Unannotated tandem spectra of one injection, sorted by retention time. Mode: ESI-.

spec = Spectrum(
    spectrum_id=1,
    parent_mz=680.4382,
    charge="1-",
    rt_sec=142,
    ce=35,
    mz_values=np.array([99.928, 123.126, 128.115, 132.955, 146.145, 315.245, 529.601, 616.184, 680.439]),
    intensity_values=np.array([5, 6, 6, 5, 7, 6, 6, 7, 100])
)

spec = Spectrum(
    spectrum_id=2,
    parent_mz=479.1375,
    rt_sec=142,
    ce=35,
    mz_values=np.array([68.967, 137.054, 182.158, 195.977, 206.914, 242.057, 270.052, 274.705, 306.973, 325.234, 407.185, 432.137, 443.161, 479.136]),
    intensity_values=np.array([14, 16, 14, 14, 18, 55, 77, 14, 14, 15, 27, 15, 100, 25])
)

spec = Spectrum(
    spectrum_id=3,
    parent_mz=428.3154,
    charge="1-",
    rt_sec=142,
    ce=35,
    mz_values=np.array([81.892, 110.059, 114.884, 123.138, 123.869, 169.152, 191.927, 329.807, 428.316]),
    intensity_values=np.array([58, 60, 65, 56, 60, 55, 62, 63, 100])
)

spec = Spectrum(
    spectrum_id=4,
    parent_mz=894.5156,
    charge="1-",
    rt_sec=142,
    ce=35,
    mz_values=np.array([100.933, 114.902, 129.066, 158.180, 172.084, 185.227, 222.134, 297.953, 340.765, 406.087, 693.638, 876.499]),
    intensity_values=np.array([31, 32, 47, 48, 54, 54, 54, 56, 56, 55, 62, 100])
)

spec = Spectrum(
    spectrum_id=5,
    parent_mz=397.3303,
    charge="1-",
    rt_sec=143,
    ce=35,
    mz_values=np.array([113.105, 131.177, 133.857, 185.116, 260.871, 287.142, 333.072, 335.330, 341.910, 350.152, 351.080, 379.320, 389.686, 397.330]),
    intensity_values=np.array([8, 7, 8, 9, 22, 8, 12, 43, 8, 8, 11, 16, 7, 100])
)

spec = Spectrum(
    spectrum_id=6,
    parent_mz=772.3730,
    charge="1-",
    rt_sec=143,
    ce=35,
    mz_values=np.array([100.933, 115.920, 158.974, 298.175, 298.348, 347.677, 440.483, 440.723, 467.199, 546.700, 548.341, 594.378, 716.705, 726.478]),
    intensity_values=np.array([78, 57, 100, 23, 22, 25, 23, 27, 22, 23, 25, 44, 24, 39])
)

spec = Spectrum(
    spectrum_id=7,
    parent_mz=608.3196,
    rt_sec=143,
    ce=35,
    mz_values=np.array([77.065, 78.077, 88.961, 97.992, 104.897, 158.975, 205.093, 215.777, 251.029, 379.248, 560.184]),
    intensity_values=np.array([60, 61, 62, 56, 66, 100, 59, 58, 56, 65, 72])
)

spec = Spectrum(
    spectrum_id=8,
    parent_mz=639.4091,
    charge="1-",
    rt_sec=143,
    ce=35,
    mz_values=np.array([144.164, 204.893, 265.198, 266.252, 293.210, 309.188, 311.204, 314.014, 327.198, 329.215, 373.281, 495.341, 593.424, 639.408]),
    intensity_values=np.array([18, 17, 36, 15, 16, 47, 27, 17, 48, 40, 16, 18, 26, 100])
)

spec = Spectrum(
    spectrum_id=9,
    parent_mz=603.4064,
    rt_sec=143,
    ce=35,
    mz_values=np.array([110.972, 161.148, 170.860, 213.059, 279.231, 291.194, 323.167, 325.182, 455.354, 603.410]),
    intensity_values=np.array([25, 29, 27, 32, 38, 31, 99, 70, 32, 100])
)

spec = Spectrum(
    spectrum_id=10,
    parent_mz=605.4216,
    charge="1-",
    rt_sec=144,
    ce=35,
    mz_values=np.array([86.100, 100.933, 115.920, 144.133, 158.975, 232.733, 279.231, 291.195, 307.172, 325.183, 359.324, 514.048, 605.423]),
    intensity_values=np.array([12, 46, 28, 12, 58, 12, 17, 33, 52, 100, 12, 13, 69])
)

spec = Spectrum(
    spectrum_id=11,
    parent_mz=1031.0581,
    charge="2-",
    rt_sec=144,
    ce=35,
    mz_values=np.array([173.406, 274.359, 416.636, 684.333, 714.333, 714.839, 724.544, 824.876, 845.983, 875.499, 875.996, 897.506, 1103.389, 1967.833]),
    intensity_values=np.array([100, 14, 14, 22, 20, 28, 18, 23, 19, 46, 18, 18, 16, 16])
)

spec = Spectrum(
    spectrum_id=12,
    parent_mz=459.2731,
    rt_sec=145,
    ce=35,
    mz_values=np.array([78.975, 100.885, 100.933, 186.929, 251.106, 254.915, 322.903, 323.270, 335.237, 339.159, 399.215, 413.303, 446.876, 449.011]),
    intensity_values=np.array([24, 26, 35, 100, 36, 70, 54, 28, 28, 66, 30, 30, 25, 24])
)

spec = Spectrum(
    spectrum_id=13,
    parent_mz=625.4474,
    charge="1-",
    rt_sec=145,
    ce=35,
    mz_values=np.array([76.044, 148.957, 158.975, 221.154, 236.104, 293.174, 295.226, 315.061, 326.191, 379.889, 422.861, 447.156, 579.254, 625.449]),
    intensity_values=np.array([10, 10, 21, 11, 14, 13, 10, 11, 26, 11, 11, 11, 12, 100])
)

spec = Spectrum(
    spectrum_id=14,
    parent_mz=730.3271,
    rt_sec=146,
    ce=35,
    mz_values=np.array([84.874, 86.943, 100.934, 131.889, 144.846, 158.969, 158.975, 203.250, 321.918, 462.287, 552.340, 563.181, 594.385, 684.437]),
    intensity_values=np.array([19, 19, 70, 17, 20, 18, 68, 21, 19, 50, 40, 19, 53, 100])
)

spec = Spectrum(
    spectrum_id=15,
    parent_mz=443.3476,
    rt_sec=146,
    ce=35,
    mz_values=np.array([80.932, 102.956, 110.975, 279.872]),
    intensity_values=np.array([45, 100, 73, 48])
)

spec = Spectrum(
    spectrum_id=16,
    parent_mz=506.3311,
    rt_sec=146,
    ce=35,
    mz_values=np.array([83.871, 226.236, 438.196, 442.197, 460.326]),
    intensity_values=np.array([46, 50, 55, 99, 100])
)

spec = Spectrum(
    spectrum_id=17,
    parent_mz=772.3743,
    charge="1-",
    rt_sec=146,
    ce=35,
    mz_values=np.array([100.933, 100.936, 115.920, 158.975, 275.742, 462.283, 527.033, 534.131, 546.511, 594.380, 633.406, 642.355, 718.377, 726.477]),
    intensity_values=np.array([100, 20, 44, 81, 20, 33, 23, 24, 22, 44, 22, 26, 25, 52])
)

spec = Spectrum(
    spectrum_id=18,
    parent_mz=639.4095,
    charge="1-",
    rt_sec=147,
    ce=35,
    mz_values=np.array([158.975, 246.971, 265.198, 283.321, 293.210, 309.187, 311.204, 313.219, 325.182, 327.199, 329.215, 593.427, 594.253, 639.409]),
    intensity_values=np.array([22, 19, 65, 19, 36, 66, 96, 44, 25, 65, 27, 30, 20, 100])
)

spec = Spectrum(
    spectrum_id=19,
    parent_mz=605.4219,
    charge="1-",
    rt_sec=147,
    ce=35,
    mz_values=np.array([79.022, 100.933, 112.985, 115.920, 158.975, 190.834, 191.163, 279.232, 291.195, 307.173, 325.183, 394.071, 569.673, 605.424]),
    intensity_values=np.array([8, 42, 9, 23, 31, 10, 8, 24, 35, 9, 100, 10, 9, 67])
)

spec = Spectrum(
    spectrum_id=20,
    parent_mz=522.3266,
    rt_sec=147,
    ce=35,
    mz_values=np.array([76.977, 89.024, 146.157, 278.178, 333.858, 364.087, 476.320, 496.438]),
    intensity_values=np.array([41, 61, 39, 47, 51, 43, 100, 49])
)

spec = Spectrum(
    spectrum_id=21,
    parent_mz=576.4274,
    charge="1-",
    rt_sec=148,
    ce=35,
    mz_values=np.array([85.113, 96.959, 109.032, 146.110, 146.924, 195.131, 221.278, 238.285, 444.347, 479.204, 558.458, 576.427]),
    intensity_values=np.array([3, 18, 3, 3, 3, 3, 3, 4, 3, 3, 4, 100])
)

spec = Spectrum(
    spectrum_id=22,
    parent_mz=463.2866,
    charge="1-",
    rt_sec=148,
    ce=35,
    mz_values=np.array([96.959, 135.009, 357.263, 393.187, 417.335, 463.288]),
    intensity_values=np.array([22, 8, 17, 8, 100, 90])
)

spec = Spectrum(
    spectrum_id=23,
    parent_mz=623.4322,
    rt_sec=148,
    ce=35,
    mz_values=np.array([86.921, 89.955, 154.188, 184.196, 224.268, 235.209, 295.811, 326.191, 350.046, 376.784, 623.433]),
    intensity_values=np.array([16, 14, 15, 15, 14, 15, 14, 20, 17, 16, 100])
)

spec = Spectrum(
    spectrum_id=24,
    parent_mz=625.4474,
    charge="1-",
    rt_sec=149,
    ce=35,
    mz_values=np.array([138.878, 158.975, 173.218, 233.182, 236.104, 315.061, 326.191, 413.733, 447.158, 573.533, 625.447]),
    intensity_values=np.array([12, 20, 13, 12, 15, 22, 31, 14, 18, 12, 100])
)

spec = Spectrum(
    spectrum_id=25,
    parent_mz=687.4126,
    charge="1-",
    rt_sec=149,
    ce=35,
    mz_values=np.array([92.893, 103.875, 114.838, 173.212, 177.103, 192.088, 276.338, 299.042, 304.863, 309.188, 311.203, 388.150, 528.200, 576.612]),
    intensity_values=np.array([50, 58, 56, 48, 51, 53, 57, 56, 52, 60, 100, 49, 56, 53])
)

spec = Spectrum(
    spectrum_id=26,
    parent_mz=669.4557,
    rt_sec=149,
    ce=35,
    mz_values=np.array([88.078, 89.952, 121.064, 128.992, 155.869, 174.110, 180.045, 262.244, 321.105, 363.038, 417.084, 513.819, 546.925, 669.453]),
    intensity_values=np.array([48, 56, 52, 52, 47, 45, 47, 52, 47, 48, 47, 54, 57, 100])
)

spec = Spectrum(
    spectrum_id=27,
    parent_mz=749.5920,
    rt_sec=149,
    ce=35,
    mz_values=np.array([122.099, 133.963, 151.095, 239.773, 242.890, 286.308, 303.230, 341.662, 417.336, 472.041, 520.575, 683.883, 705.064, 735.702]),
    intensity_values=np.array([48, 54, 64, 63, 67, 60, 100, 66, 85, 65, 69, 67, 79, 72])
)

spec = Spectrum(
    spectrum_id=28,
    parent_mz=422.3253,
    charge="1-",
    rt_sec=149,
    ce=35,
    mz_values=np.array([76.020, 89.024, 107.910, 115.889, 225.998, 244.009, 271.780, 358.284, 378.667]),
    intensity_values=np.array([35, 50, 39, 41, 44, 100, 37, 43, 43])
)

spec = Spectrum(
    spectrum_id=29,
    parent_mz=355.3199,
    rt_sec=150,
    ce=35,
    mz_values=np.array([85.048, 125.101, 238.112, 324.744, 355.320]),
    intensity_values=np.array([4, 4, 5, 4, 100])
)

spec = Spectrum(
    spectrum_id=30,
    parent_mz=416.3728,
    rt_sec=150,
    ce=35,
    mz_values=np.array([84.008, 147.965, 148.891, 194.876]),
    intensity_values=np.array([100, 25, 21, 28])
)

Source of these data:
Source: Homo sapiens
MS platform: Obitrap ID-X Tribrid
Time: 219 days post-mortem
Clinical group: deceased body donor
Decomposition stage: Skeletonised
Material: tibial bone
Method: HILIC, negative ESI, metabolomics
Data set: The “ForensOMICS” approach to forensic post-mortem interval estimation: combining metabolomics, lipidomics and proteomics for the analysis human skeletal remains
